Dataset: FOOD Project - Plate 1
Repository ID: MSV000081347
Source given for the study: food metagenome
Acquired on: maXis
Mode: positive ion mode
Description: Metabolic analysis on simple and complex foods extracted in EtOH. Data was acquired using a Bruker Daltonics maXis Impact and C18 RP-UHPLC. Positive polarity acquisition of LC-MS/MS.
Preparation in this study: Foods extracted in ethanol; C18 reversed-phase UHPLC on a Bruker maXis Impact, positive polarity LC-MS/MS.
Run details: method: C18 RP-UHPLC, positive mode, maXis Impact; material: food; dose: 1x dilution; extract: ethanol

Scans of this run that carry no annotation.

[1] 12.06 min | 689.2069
mz_array = [117.0919,468.3021,555.3679,674.7007,685.4524,685.7042,685.9571,686.2068,686.4569,686.8035,687.1395,687.4525,687.6545,689.2109];
intensity_array = [5,5,5,6,5,16,17,15,11,7,6,16,17,100];

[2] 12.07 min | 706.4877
mz_array = [117.0905,380.2474,389.2509,409.2692,438.2907,447.2939,467.3094,496.3304,505.3362,525.3512,563.3771,621.4208,679.4604,706.4872];
intensity_array = [3,4,3,5,5,6,5,4,3,4,4,4,5,100];

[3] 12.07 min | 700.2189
mz_array = [117.0911,380.2487,389.2482,409.2667,409.7668,438.2886,447.2917,467.3129,496.3293,525.3523,563.3745,621.4139,679.4667,700.2193];
intensity_array = [10,9,12,13,8,16,15,14,9,14,13,8,10,100];

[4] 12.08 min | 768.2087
mz_array = [115.0758,117.0904,175.1338,409.2640,438.2914,446.2909,447.2897,467.3091,467.8094,505.3320,533.3480,679.4602,766.2594,766.5073];
intensity_array = [62,74,69,63,94,71,84,82,64,58,62,64,97,100];

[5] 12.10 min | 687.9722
mz_array = [99.0798,117.0918,175.1308,359.2215,468.3063,519.3383,621.4103,652.6859,674.4506,685.4465,685.7033,685.9588,686.2000,686.4492];
intensity_array = [32,28,30,37,27,31,28,34,34,74,84,100,48,52];

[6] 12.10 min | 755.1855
mz_array = [117.0907,146.9831,184.0723,409.2685,467.3079,496.3334,505.3389,525.3550,569.4557,693.4507,706.4920,751.4955,752.5176,755.1834];
intensity_array = [4,6,5,4,4,4,4,4,5,4,4,4,5,100];

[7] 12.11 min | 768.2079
mz_array = [99.0809,117.0899,146.9831,438.2902,467.3071,475.3065,505.3295,521.3215,563.3713,679.4559,707.5018,708.5060,766.5127,766.5768];
intensity_array = [35,37,66,52,50,35,36,35,37,46,100,38,59,68];

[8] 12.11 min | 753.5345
mz_array = [146.9825,438.2847,447.2936,511.3350,569.3832,569.4532,693.4467,706.1530,706.4865,733.4894,737.4984,751.0046,751.2498,751.5016];
intensity_array = [100,25,22,24,22,46,39,32,30,37,26,36,31,34];

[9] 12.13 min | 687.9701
mz_array = [117.0904,184.0733,185.0780,337.2744,438.2774,454.2839,650.9208,679.0513,679.4655,685.4437,685.7000,685.9656,686.2127,686.4599];
intensity_array = [8,100,10,10,9,10,10,10,9,30,24,19,9,15];
